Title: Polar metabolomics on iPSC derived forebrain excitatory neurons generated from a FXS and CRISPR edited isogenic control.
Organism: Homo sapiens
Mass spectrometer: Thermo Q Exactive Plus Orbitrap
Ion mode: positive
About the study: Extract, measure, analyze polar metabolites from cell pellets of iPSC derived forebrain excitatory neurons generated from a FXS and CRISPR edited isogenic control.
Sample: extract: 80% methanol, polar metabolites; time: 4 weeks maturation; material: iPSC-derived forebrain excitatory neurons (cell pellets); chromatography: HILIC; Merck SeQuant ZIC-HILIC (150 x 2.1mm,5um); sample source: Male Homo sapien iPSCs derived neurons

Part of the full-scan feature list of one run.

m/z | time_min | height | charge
204.066 | 7.30 | 6.9e4 | -
174.149 | 7.30 | 5.5e4 | -
179.093 | 7.30 | 5.3e4 | -
254.175 | 7.30 | 5.2e4 | -
166.975 | 7.30 | 5.0e4 | -
168.946 | 7.30 | 4.3e4 | -
284.206 | 7.30 | 4.1e4 | -
291.069 | 7.30 | 3.3e4 | -
188.093 | 7.30 | 2.7e4 | -
173.092 | 7.32 | 3.7e5 | -
277.199 | 7.32 | 1.8e5 | -
103.039 | 7.32 | 9.5e4 | -
210.134 | 7.32 | 9.0e4 | -
100.040 | 7.32 | 5.3e4 | -
169.072 | 7.32 | 4.9e4 | -
160.133 | 7.32 | 3.7e4 | -
205.097 | 7.32 | 3.2e4 | -
405.199 | 7.35 | 1.0e5 | -
146.123 | 7.35 | 9.7e4 | -
146.112 | 7.35 | 9.5e4 | -
99.092 | 7.35 | 7.6e4 | -
162.124 | 7.35 | 7.1e4 | -
124.041 | 7.35 | 6.7e4 | -
122.007 | 7.35 | 5.3e4 | -
232.108 | 7.35 | 4.2e4 | -
103.087 | 7.35 | 3.7e4 | -
244.129 | 7.37 | 8.1e4 | -
148.122 | 7.37 | 5.7e4 | -
259.190 | 7.37 | 5.1e4 | -
156.981 | 7.37 | 4.5e4 | -
150.027 | 7.37 | 4.0e4 | -
175.108 | 7.37 | 3.3e4 | -
248.124 | 7.37 | 2.7e4 | -
209.139 | 7.37 | 2.5e4 | -
213.123 | 7.40 | 1.4e5 | -
116.107 | 7.40 | 1.0e5 | -
148.043 | 7.40 | 6.2e4 | -
428.275 | 7.40 | 5.3e4 | -
220.071 | 7.40 | 4.6e4 | -
267.976 | 7.40 | 4.3e4 | -
421.104 | 7.40 | 3.7e4 | -
174.112 | 7.40 | 3.6e4 | -
104.110 | 7.40 | 3.3e4 | -
178.098 | 7.40 | 3.0e4 | -
210.017 | 7.42 | 2.8e5 | -
150.128 | 7.42 | 2.0e5 | -
183.149 | 7.42 | 1.4e5 | -
118.083 | 7.42 | 9.1e4 | -
155.118 | 7.42 | 7.8e4 | -
132.121 | 7.42 | 7.7e4 | -
234.185 | 7.42 | 6.3e4 | -
250.093 | 7.42 | 5.3e4 | -
284.197 | 7.42 | 5.2e4 | -
167.053 | 7.42 | 4.6e4 | -
229.049 | 7.42 | 3.7e4 | -
131.082 | 7.42 | 3.7e4 | -
276.066 | 7.42 | 3.0e4 | -
147.022 | 7.45 | 4.3e5 | -
123.055 | 7.45 | 3.4e5 | -
80.948 | 7.45 | 1.8e5 | -
74.024 | 7.45 | 1.5e5 | -
75.027 | 7.45 | 1.3e5 | -
385.128 | 7.45 | 1.2e5 | -
220.133 | 7.45 | 1.0e5 | -
292.035 | 7.45 | 6.9e4 | -
224.113 | 7.45 | 6.0e4 | -
97.040 | 7.45 | 4.7e4 | -
118.099 | 7.45 | 4.1e4 | -
143.118 | 7.45 | 3.6e4 | -
760.584 | 7.45 | 3.5e4 | -
167.082 | 7.45 | 3.3e4 | -
98.072 | 7.47 | 3.6e5 | -
158.096 | 7.47 | 2.1e5 | -
199.082 | 7.47 | 6.2e4 | -
192.138 | 7.47 | 5.6e4 | -
303.137 | 7.47 | 5.2e4 | -
98.985 | 7.47 | 4.6e4 | -
272.185 | 7.47 | 3.8e4 | -
207.018 | 7.47 | 2.3e4 | -
247.129 | 7.49 | 1.2e5 | -
101.017 | 7.49 | 6.7e4 | -
173.916 | 7.49 | 4.2e4 | -
175.090 | 7.49 | 3.5e4 | -
126.895 | 7.49 | 2.6e4 | -
240.171 | 7.49 | 2.6e4 | -
119.085 | 7.52 | 1.0e5 | -
161.096 | 7.52 | 1.0e5 | -
82.945 | 7.52 | 7.8e4 | -
400.244 | 7.52 | 7.4e4 | -
170.092 | 7.52 | 5.8e4 | -
172.112 | 7.52 | 5.7e4 | -
277.082 | 7.52 | 5.6e4 | -
150.066 | 7.52 | 4.4e4 | -
246.054 | 7.52 | 4.2e4 | -
259.092 | 7.54 | 4.5e5 | 1
181.061 | 7.54 | 2.1e5 | -
174.994 | 7.54 | 4.7e4 | -
183.078 | 7.54 | 4.1e4 | -
72.045 | 7.54 | 4.1e4 | -
167.093 | 7.54 | 4.0e4 | -
234.149 | 7.54 | 3.3e4 | -
149.060 | 7.54 | 3.3e4 | -
122.071 | 7.57 | 4.2e5 | 1
189.123 | 7.57 | 1.8e5 | -
247.058 | 7.57 | 1.7e5 | -
166.061 | 7.57 | 1.4e5 | -
319.093 | 7.57 | 9.1e4 | -
276.144 | 7.57 | 8.5e4 | -
203.103 | 7.57 | 6.0e4 | -
356.091 | 7.57 | 5.8e4 | -
353.207 | 7.57 | 5.1e4 | -
112.076 | 7.57 | 4.9e4 | -
283.165 | 7.57 | 4.8e4 | -
141.006 | 7.57 | 4.7e4 | -
167.118 | 7.57 | 4.3e4 | -
218.984 | 7.57 | 4.2e4 | -
134.118 | 7.57 | 4.0e4 | -
341.075 | 7.57 | 3.8e4 | -
137.107 | 7.57 | 3.4e4 | -
113.071 | 7.59 | 1.6e5 | -
127.050 | 7.59 | 1.2e5 | -
122.097 | 7.59 | 1.2e5 | -
180.086 | 7.59 | 1.2e5 | -
383.217 | 7.59 | 8.5e4 | -
151.050 | 7.59 | 7.4e4 | -
188.092 | 7.59 | 4.6e4 | -
236.164 | 7.59 | 4.5e4 | -
160.076 | 7.59 | 4.3e4 | -
119.092 | 7.59 | 4.1e4 | -
172.169 | 7.59 | 4.1e4 | -
180.138 | 7.59 | 3.8e4 | -
226.107 | 7.59 | 3.5e4 | -
107.050 | 7.59 | 3.2e4 | -
120.066 | 7.61 | 1.9e5 | -
198.965 | 7.61 | 4.0e4 | -
194.010 | 7.61 | 4.0e4 | -
156.138 | 7.61 | 3.9e4 | -
164.128 | 7.61 | 3.5e4 | -
168.083 | 7.64 | 4.9e5 | -
297.111 | 7.64 | 3.0e5 | -
212.106 | 7.64 | 1.5e5 | -
168.088 | 7.64 | 9.5e4 | -
89.071 | 7.64 | 7.6e4 | -
276.108 | 7.64 | 6.7e4 | -
284.134 | 7.64 | 4.3e4 | -
172.060 | 7.64 | 4.2e4 | -
146.060 | 7.64 | 3.5e4 | -
128.107 | 7.64 | 3.2e4 | -
112.040 | 7.64 | 2.9e4 | -
262.128 | 7.66 | 2.1e5 | -
246.097 | 7.66 | 7.0e4 | -
304.086 | 7.66 | 6.1e4 | -
106.053 | 7.66 | 4.7e4 | -
144.138 | 7.66 | 3.0e4 | -
96.922 | 7.66 | 2.7e4 | -
264.108 | 7.69 | 3.7e5 | 1
200.007 | 7.69 | 8.6e4 | -
167.154 | 7.69 | 4.5e4 | -
137.046 | 7.69 | 3.6e4 | -
212.165 | 7.69 | 2.0e4 | -
158.154 | 7.71 | 3.6e5 | 1
129.055 | 7.71 | 8.0e4 | -
115.958 | 7.71 | 4.5e4 | -
662.060 | 7.71 | 3.1e4 | -
152.983 | 7.71 | 2.9e4 | -
198.011 | 7.74 | 2.0e5 | -
389.056 | 7.74 | 7.2e4 | -
119.049 | 7.74 | 6.3e4 | -
118.092 | 7.74 | 6.1e4 | -
505.048 | 7.74 | 5.7e4 | -
554.057 | 7.74 | 4.6e4 | -
397.044 | 7.74 | 4.0e4 | -
214.943 | 7.74 | 4.0e4 | -
550.063 | 7.74 | 3.4e4 | -
149.096 | 7.74 | 3.2e4 | -
112.095 | 7.74 | 2.7e4 | -
711.069 | 7.76 | 4.6e5 | 1
446.054 | 7.76 | 4.4e5 | -
340.047 | 7.76 | 4.0e5 | -
444.056 | 7.76 | 3.8e5 | -
499.057 | 7.76 | 3.4e5 | -
177.043 | 7.76 | 2.8e5 | -
497.060 | 7.76 | 2.8e5 | -
501.054 | 7.76 | 2.7e5 | -
336.053 | 7.76 | 2.7e5 | -
179.040 | 7.76 | 2.7e5 | -
709.072 | 7.76 | 2.7e5 | -
448.050 | 7.76 | 2.5e5 | -
717.061 | 7.76 | 2.5e5 | -
285.047 | 7.76 | 2.4e5 | -
391.053 | 7.76 | 1.7e5 | -
287.044 | 7.76 | 1.5e5 | -
393.050 | 7.76 | 1.5e5 | -
503.051 | 7.76 | 1.4e5 | -
442.059 | 7.76 | 1.4e5 | -
283.050 | 7.76 | 1.3e5 | -
495.063 | 7.76 | 1.1e5 | -
719.057 | 7.76 | 1.0e5 | -
181.038 | 7.76 | 9.0e4 | -
395.048 | 7.76 | 8.5e4 | -
707.076 | 7.76 | 5.1e4 | -
344.041 | 7.76 | 5.0e4 | -
289.041 | 7.76 | 5.0e4 | -
607.060 | 7.76 | 4.2e4 | -
721.055 | 7.76 | 4.0e4 | -
660.063 | 7.76 | 3.7e4 | -
658.066 | 7.76 | 3.6e4 | -
609.057 | 7.76 | 3.3e4 | -
212.111 | 7.76 | 3.2e4 | -
237.164 | 7.76 | 3.0e4 | -
158.118 | 7.76 | 2.8e4 | -
79.229 | 7.76 | 2.3e4 | -
156.984 | 7.78 | 3.1e5 | -
342.044 | 7.78 | 1.8e5 | -
450.048 | 7.78 | 1.2e5 | -
206.048 | 7.78 | 5.1e4 | -
605.063 | 7.78 | 4.9e4 | -
552.059 | 7.78 | 4.8e4 | -
452.045 | 7.78 | 3.1e4 | -
232.043 | 7.78 | 3.0e4 | -
158.981 | 7.81 | 1.1e5 | -
183.087 | 7.81 | 8.4e4 | -
165.076 | 7.81 | 7.5e4 | -
381.129 | 7.81 | 4.4e4 | -
113.035 | 7.81 | 3.9e4 | -
274.092 | 7.83 | 2.5e5 | 1
178.071 | 7.83 | 1.8e5 | -
122.072 | 7.83 | 1.3e5 | -
347.094 | 7.83 | 7.0e4 | -
83.050 | 7.83 | 5.3e4 | -
178.061 | 7.83 | 5.0e4 | -
204.087 | 7.83 | 5.0e4 | -
238.144 | 7.83 | 2.9e4 | -
144.066 | 7.86 | 2.2e5 | -
310.113 | 7.86 | 1.3e5 | -
292.103 | 7.86 | 1.1e5 | -
365.207 | 7.86 | 7.1e4 | -
182.033 | 7.86 | 6.2e4 | -
111.044 | 7.86 | 5.6e4 | -
192.087 | 7.86 | 4.9e4 | -
167.090 | 7.86 | 4.5e4 | -
216.086 | 7.86 | 4.0e4 | -
309.042 | 7.86 | 3.8e4 | -
106.053 | 7.86 | 3.6e4 | -
171.138 | 7.86 | 3.4e4 | -
143.118 | 7.86 | 3.0e4 | -
132.066 | 7.88 | 3.6e5 | -
313.176 | 7.88 | 8.6e4 | -
275.123 | 7.88 | 5.9e4 | -
139.050 | 7.88 | 4.9e4 | -
254.175 | 7.88 | 3.7e4 | -
213.094 | 7.90 | 1.7e5 | -
283.075 | 7.90 | 1.5e5 | -
268.104 | 7.90 | 1.4e5 | -
440.092 | 7.90 | 1.3e5 | -
195.080 | 7.90 | 1.3e5 | -
231.098 | 7.90 | 9.1e4 | -
403.133 | 7.90 | 8.5e4 | -
191.103 | 7.90 | 5.9e4 | -
247.140 | 7.90 | 5.9e4 | -
172.133 | 7.90 | 5.5e4 | -
209.129 | 7.90 | 4.9e4 | -
232.118 | 7.90 | 4.6e4 | -
232.154 | 7.90 | 4.5e4 | -
181.097 | 7.90 | 4.4e4 | -
304.100 | 7.90 | 3.8e4 | -
223.154 | 7.90 | 3.7e4 | -
101.060 | 7.90 | 3.2e4 | -
263.074 | 7.93 | 2.1e5 | -
332.095 | 7.93 | 1.4e5 | -
274.071 | 7.93 | 9.9e4 | -
260.171 | 7.93 | 9.4e4 | -
559.139 | 7.93 | 7.3e4 | -
284.197 | 7.93 | 5.5e4 | -
246.181 | 7.93 | 5.5e4 | -
129.139 | 7.93 | 5.0e4 | -
184.181 | 7.93 | 4.4e4 | -
239.048 | 7.93 | 3.7e4 | -
305.069 | 7.95 | 2.9e5 | -
214.067 | 7.95 | 2.8e5 | -
299.052 | 7.95 | 2.4e5 | -
380.151 | 7.95 | 2.4e5 | 1
142.048 | 7.95 | 2.3e5 | -
217.062 | 7.95 | 1.9e5 | -
161.092 | 7.95 | 1.9e5 | -
165.139 | 7.95 | 1.9e5 | -
193.095 | 7.95 | 1.7e5 | -
190.051 | 7.95 | 1.5e5 | -
229.118 | 7.95 | 1.3e5 | -
252.049 | 7.95 | 1.2e5 | -
89.108 | 7.95 | 1.0e5 | -
436.083 | 7.95 | 1.0e5 | -
162.076 | 7.95 | 9.1e4 | -
261.120 | 7.95 | 8.3e4 | -
358.197 | 7.95 | 8.0e4 | -
233.044 | 7.95 | 6.8e4 | -
446.109 | 7.95 | 6.6e4 | -
204.066 | 7.95 | 5.8e4 | -
283.988 | 7.95 | 5.8e4 | -
363.028 | 7.95 | 4.5e4 | -
228.123 | 7.95 | 3.7e4 | -
168.138 | 7.98 | 3.4e5 | -
125.071 | 7.98 | 3.4e5 | -
251.017 | 7.98 | 1.5e5 | -
148.097 | 7.98 | 1.5e5 | -
402.133 | 7.98 | 1.4e5 | -
198.080 | 7.98 | 1.2e5 | -
251.054 | 7.98 | 1.0e5 | -
261.087 | 7.98 | 9.4e4 | -
151.097 | 7.98 | 9.2e4 | -
206.991 | 7.98 | 8.4e4 | -
173.041 | 7.98 | 8.1e4 | -
401.214 | 7.98 | 7.8e4 | -
244.098 | 7.98 | 7.3e4 | -
76.040 | 7.98 | 6.9e4 | -
438.080 | 7.98 | 6.0e4 | -
388.342 | 7.98 | 5.7e4 | -
292.036 | 7.98 | 5.0e4 | -
166.134 | 7.98 | 4.8e4 | -
193.122 | 7.98 | 4.7e4 | -
140.068 | 8.00 | 4.2e5 | -
230.045 | 8.00 | 3.4e5 | -
222.116 | 8.00 | 2.3e5 | -
396.129 | 8.00 | 2.1e5 | -
375.117 | 8.00 | 1.8e5 | -
198.043 | 8.00 | 1.7e5 | -
414.101 | 8.00 | 1.2e5 | -
103.052 | 8.00 | 1.0e5 | -
234.097 | 8.00 | 1.0e5 | -
317.025 | 8.00 | 1.0e5 | -
734.568 | 8.00 | 7.8e4 | -
186.160 | 8.00 | 7.2e4 | -
157.134 | 8.00 | 7.0e4 | -
253.012 | 8.00 | 6.1e4 | -
375.047 | 8.00 | 4.9e4 | -
353.122 | 8.00 | 4.6e4 | -
97.076 | 8.02 | 4.0e5 | -
121.063 | 8.02 | 3.4e5 | -
143.082 | 8.02 | 1.6e5 | -
424.115 | 8.02 | 1.6e5 | -
203.052 | 8.02 | 1.3e5 | -
196.039 | 8.02 | 1.2e5 | -
148.112 | 8.02 | 1.2e5 | -
75.058 | 8.02 | 1.0e5 | -
458.065 | 8.02 | 8.0e4 | -
217.067 | 8.02 | 7.9e4 | -
295.043 | 8.02 | 7.3e4 | -
120.003 | 8.02 | 6.6e4 | -
166.123 | 8.02 | 5.4e4 | -
207.029 | 8.02 | 4.5e4 | -
98.060 | 8.05 | 2.8e5 | -
297.111 | 8.05 | 2.6e5 | -
101.108 | 8.05 | 2.2e5 | -
139.988 | 8.05 | 1.8e5 | -
216.066 | 8.05 | 1.5e5 | -
214.012 | 8.05 | 1.3e5 | -
232.082 | 8.05 | 1.2e5 | -
198.112 | 8.05 | 1.0e5 | -
120.108 | 8.05 | 9.9e4 | -
179.154 | 8.05 | 9.3e4 | -
176.092 | 8.05 | 5.8e4 | -
309.129 | 8.07 | 4.1e5 | -
184.097 | 8.07 | 1.4e5 | -
235.180 | 8.07 | 1.4e5 | -
201.160 | 8.07 | 8.8e4 | -
277.070 | 8.07 | 6.5e4 | -
106.087 | 8.10 | 3.9e5 | -
259.107 | 8.10 | 1.3e5 | -
252.144 | 8.10 | 1.2e5 | -
180.062 | 8.10 | 1.2e5 | -
124.041 | 8.10 | 1.0e5 | -
362.083 | 8.10 | 9.2e4 | -
114.055 | 8.12 | 4.6e5 | -
221.018 | 8.12 | 2.4e5 | -
118.082 | 8.12 | 1.1e5 | -
142.123 | 8.12 | 1.0e5 | -
338.050 | 8.12 | 8.6e4 | -
491.180 | 8.14 | 4.3e5 | -
263.146 | 8.17 | 4.2e5 | -
389.179 | 8.17 | 2.4e5 | -
87.079 | 8.17 | 1.7e5 | -
72.056 | 8.17 | 1.7e5 | -
249.156 | 8.17 | 1.6e5 | -
336.087 | 8.17 | 1.3e5 | -
252.108 | 8.17 | 1.1e5 | -
131.163 | 8.17 | 1.1e5 | -
284.106 | 8.17 | 1.0e5 | -
122.097 | 8.17 | 9.8e4 | -
118.091 | 8.17 | 9.6e4 | -
131.342 | 8.17 | 9.3e4 | -
537.194 | 8.19 | 3.0e5 | -
115.050 | 8.19 | 2.2e5 | -
421.132 | 8.19 | 1.4e5 | -
183.149 | 8.19 | 1.2e5 | -
325.153 | 8.19 | 9.7e4 | -
115.064 | 8.19 | 9.3e4 | -
383.217 | 8.19 | 6.7e4 | -
159.149 | 8.22 | 2.3e5 | -
132.125 | 8.24 | 3.0e5 | -
132.094 | 8.24 | 2.6e5 | -
